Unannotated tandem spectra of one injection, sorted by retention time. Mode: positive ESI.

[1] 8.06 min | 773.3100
strong (>30%): 493.1479 511.1585 611.2129 695.2708 755.2930
medium (5-30%): 571.1807 593.2015 612.2165 696.2731 756.2953

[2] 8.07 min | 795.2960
strong (>30%): 461.1209 493.1486 795.2872
medium (5-30%): 433.1252 451.1369 465.1525 475.1338 479.1313 494.1545 511.1585

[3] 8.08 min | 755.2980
strong (>30%): 277.1188 281.1130 291.0998 305.1160 323.1250 337.1390 359.1231 387.1215 405.1292 433.1251

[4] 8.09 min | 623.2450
strong (>30%): 261.1249 265.1202 357.1466 361.1387
medium (5-30%): 233.1285 246.1005 247.1088 287.1378 315.1349 343.1320

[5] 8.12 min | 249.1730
strong (>30%): 130.1568
medium (5-30%): 156.1385 193.1197
weak (<5%): 131.1599 137.0565 165.0647 193.0875 205.0958 209.1896 223.1053

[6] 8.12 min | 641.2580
strong (>30%): 315.1350 343.1297 357.1449 375.1568 403.1523 421.1624 445.1629 463.1737
medium (5-30%): 361.1414 435.1774

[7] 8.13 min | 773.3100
strong (>30%): 277.1190 295.1301 305.1160 323.1270 337.1411 361.1407 387.1213 405.1291 415.1154 433.1285

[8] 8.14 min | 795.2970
strong (>30%): 275.1056 277.1210 285.1247 301.1198 313.1172 315.1382 317.1149 329.1124 331.1292 343.1317

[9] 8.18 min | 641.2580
strong (>30%): 463.1740 481.1845 563.2277
medium (5-30%): 403.1520 421.1624 435.1789 445.1629 464.1770 545.2171 581.2380

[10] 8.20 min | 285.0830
strong (>30%): 111.0114 138.0223 154.0607 181.0727 186.0359
medium (5-30%): 105.0442 137.0141 155.0663 166.0195 167.0689

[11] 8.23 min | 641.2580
strong (>30%): 463.1735
medium (5-30%): 403.1514 421.1630 435.1785 445.1626 464.1768 481.1842 545.2167 563.2270 581.2380

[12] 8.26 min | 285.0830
strong (>30%): 111.0119 138.0220 154.0629 181.0741 186.0346
medium (5-30%): 155.0660 166.0181 167.0719 182.0829 187.0389

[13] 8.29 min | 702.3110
strong (>30%): 565.2433
medium (5-30%): 415.1518 465.1893 483.2000 547.2307 566.2471 643.2189 702.3140
weak (<5%): 487.2300 625.2074

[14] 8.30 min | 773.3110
strong (>30%): 433.1261 461.1216 465.1510 479.1304 493.1482 511.1601
medium (5-30%): 405.1303 447.1404 451.1355 475.1387

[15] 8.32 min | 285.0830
strong (>30%): 154.0637 167.0706 181.0733 182.0800 186.0349
medium (5-30%): 111.0146 138.0222 166.0170 179.0569 187.0389

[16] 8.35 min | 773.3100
strong (>30%): 461.1217 493.1477 511.1596 755.2931
medium (5-30%): 479.1331 553.1685 571.1821 593.2033 671.2360 756.2979

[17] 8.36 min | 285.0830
strong (>30%): 166.0173
medium (5-30%): 138.0212 154.0628 167.0206 181.0722 182.0778 210.0766 243.0563
weak (<5%): 213.0423 214.0532

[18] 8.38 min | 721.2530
strong (>30%): 183.0776 285.1255 287.1392 299.1029 312.1138 313.1175 315.1349 327.1361 341.1152 373.1414

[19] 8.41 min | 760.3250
strong (>30%): 465.1892 563.2278 743.2938
medium (5-30%): 447.1786 564.2310 581.2382 623.2498 683.2718 744.2969 760.3201

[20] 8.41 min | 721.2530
strong (>30%): 373.1413 401.1372 419.1489 433.1638 461.1585 479.1678
medium (5-30%): 211.0734 383.1280 415.1505 429.1320

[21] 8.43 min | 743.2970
strong (>30%): 221.1295 281.1515 327.1347 331.1317 345.1455 359.1605 373.1418 387.1579 405.1664 433.1614

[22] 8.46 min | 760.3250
strong (>30%): 760.3209
medium (5-30%): 743.2921
weak (<5%): 744.2950

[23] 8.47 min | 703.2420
strong (>30%): 401.1364 415.1519 461.1579 625.2090 643.2186 703.2398
medium (5-30%): 479.1675 521.1782 644.2216 661.2301

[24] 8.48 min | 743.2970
strong (>30%): 281.1517 387.1569 405.1670 423.1772 433.1626 447.1797 465.1891 563.2260 705.2734
medium (5-30%): 359.1608

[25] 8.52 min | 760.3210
strong (>30%): 563.2260 721.2483 743.2880
medium (5-30%): 447.1773 465.1887 581.2389 623.2493 683.2687 744.2956 760.3187

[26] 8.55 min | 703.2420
strong (>30%): 259.1083 263.1025
medium (5-30%): 231.1140 245.0931 247.1060 249.1261 260.1143 277.1202 285.1237 287.1036

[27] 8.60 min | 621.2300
strong (>30%): 249.1254 263.1061 277.1163 287.1062 299.1028 305.1121 313.1193 327.1348 341.1112 359.1293

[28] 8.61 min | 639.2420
strong (>30%): 223.1093 235.1095 253.1181 259.1085 271.1114 277.1211 285.1240 297.1245 313.1190 331.1266

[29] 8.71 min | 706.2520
strong (>30%): 259.1108 260.1134 292.1029 305.1150 306.1190 319.1297 320.1340 460.1806 461.1839 489.1809

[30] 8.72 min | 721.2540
strong (>30%): 249.0886 289.1167 303.1342 315.1327 331.1310 341.1157 345.1427 373.1402 391.1522 399.1436

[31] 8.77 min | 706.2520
strong (>30%): 259.1093 260.1121 291.0997 292.1006 305.1151 306.1184 307.1216 320.1341 348.1272 460.1832

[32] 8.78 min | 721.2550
strong (>30%): 279.0989 281.1118 303.1376 331.1326 333.1511 343.1357 359.1259 391.1480 399.1394 415.1577

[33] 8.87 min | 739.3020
strong (>30%): 461.1580 721.2865
medium (5-30%): 365.1355 462.1614 479.1688 521.1791 539.1896 625.2639 639.2453 722.2936

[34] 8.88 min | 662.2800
strong (>30%): 369.1681 387.1820 429.1887 447.1976
medium (5-30%): 277.1190 327.1217 351.1573 370.1709 448.2000 483.1976

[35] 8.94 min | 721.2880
strong (>30%): 277.1185 305.1147 333.1089 337.1432 355.1341 365.1310 401.1360 429.1342 433.1587 461.1567

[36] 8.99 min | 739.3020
strong (>30%): 461.1570 479.1698 539.1906 721.2872
medium (5-30%): 365.1344 489.1900 521.1801 625.2626 639.2423 722.2898

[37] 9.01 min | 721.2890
strong (>30%): 277.1198 287.1056 289.1151 305.1210 337.1325 359.1255 387.1235 401.1379 415.1496 433.1582

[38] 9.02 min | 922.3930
strong (>30%): 175.0734 275.0907 307.1164 325.1083 333.1431 373.1364 419.1456 441.1542
medium (5-30%): 315.1300 339.1251

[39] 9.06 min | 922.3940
strong (>30%): 491.2062 509.2165 515.1915 771.2889 845.3224 846.3245
medium (5-30%): 461.1614 479.1674 591.2234 772.2910

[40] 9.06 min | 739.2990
strong (>30%): 241.1225 261.1242 265.1207 279.1386 339.1609 367.1561 373.1410 383.1258 401.1336 479.1639

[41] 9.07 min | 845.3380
strong (>30%): 225.0900 237.0909 275.0915 287.1387 297.1085 307.0960 307.1125 311.1312 349.1386 441.1464

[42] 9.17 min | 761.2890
strong (>30%): 323.1235 337.1409 365.1357 433.1604 461.1594 479.1689
medium (5-30%): 305.1150 383.1467 401.1368 419.1425

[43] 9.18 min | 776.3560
strong (>30%): 295.1326 305.1179 337.1394 391.1535 395.1492 423.1436 437.1617 465.1510 469.1824 497.1791

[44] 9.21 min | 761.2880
strong (>30%): 761.2834
medium (5-30%): 743.2725 744.2751
weak (<5%): 661.2289 683.2505 745.2762

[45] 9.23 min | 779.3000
strong (>30%): 323.1193 337.1409 365.1357 401.1418 433.1602 461.1563 479.1697 487.1723 505.1856 506.1873

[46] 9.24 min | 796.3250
strong (>30%): 253.1202 263.1051 277.1174 305.1160 323.1244 337.1408 355.1517 505.1831
medium (5-30%): 309.1450 373.1408

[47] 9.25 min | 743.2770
strong (>30%): 235.1033 249.1270 259.1090 263.0985 277.1201 285.1266 287.1051 289.1197 291.0985 313.1208

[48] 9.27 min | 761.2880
strong (>30%): 761.2834
medium (5-30%): 743.2725 744.2753
weak (<5%): 661.2281 683.2508 745.2769

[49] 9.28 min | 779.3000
strong (>30%): 743.2710 744.2755
medium (5-30%): 461.1565 487.1720 505.1858 583.1945 601.2053 661.2297 683.2477 761.2786

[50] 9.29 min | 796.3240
strong (>30%): 337.1414 365.1343 433.1270 461.1561 465.1501 487.1747 493.1445 505.1846 511.1620 583.1971

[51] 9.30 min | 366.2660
strong (>30%): 171.1296 171.1369
medium (5-30%): 166.0763 172.1407 179.0121 203.0902 215.0832 217.0856 228.0923 249.0911

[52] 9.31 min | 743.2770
strong (>30%): 249.1242 261.1267 263.1051 265.1176 277.1158 279.1355 295.1289 305.1146 313.1179 355.1311

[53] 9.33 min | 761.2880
strong (>30%): 761.2833
medium (5-30%): 743.2719
weak (<5%): 661.2326 683.2506 744.2750 745.2767

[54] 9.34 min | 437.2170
strong (>30%): 276.1463 302.1259 316.1781 318.1934 344.1732
medium (5-30%): 225.1361 226.1425 301.1187 303.1287 317.1831

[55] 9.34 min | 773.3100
strong (>30%): 339.1581 385.1612 433.1256 451.1387 455.2029 461.1208 465.1489 483.1610 493.1459 511.1600

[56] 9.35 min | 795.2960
strong (>30%): 253.1201 263.1060 277.1213 337.1403 345.1103 365.1329 387.1214 391.1134 433.1252 451.1347

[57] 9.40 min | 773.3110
strong (>30%): 755.2946
medium (5-30%): 483.1630 493.1481 511.1591 553.1724 611.2134 695.2702 699.2653 741.2787 756.2966

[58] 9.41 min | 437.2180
strong (>30%): 183.0895 211.1204 301.1183 302.1260 316.1777
medium (5-30%): 225.1356 226.1436 275.1380 315.1707 344.1718

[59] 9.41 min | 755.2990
strong (>30%): 277.1168 279.0949 293.1151 301.1229 305.1130 315.1374 319.1275 331.0979 337.1354 405.1340

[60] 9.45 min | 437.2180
strong (>30%): 276.1473 302.1261 316.1790 318.1945 344.1737
medium (5-30%): 225.1350 226.1435 301.1181 303.1299 317.1842

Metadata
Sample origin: Swietenia macrophylla
MS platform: Xevo G2-S QTof
Extract: dichloromethane extract, C18 SPE cleaned
Method: UPLC Xevo G2-S QTof, ESI positive, DDA, BEH C18
Material: leaves
Study: Propagating annotations of molecular networks using isolated standard: The case study of the Swietenia macrophylla
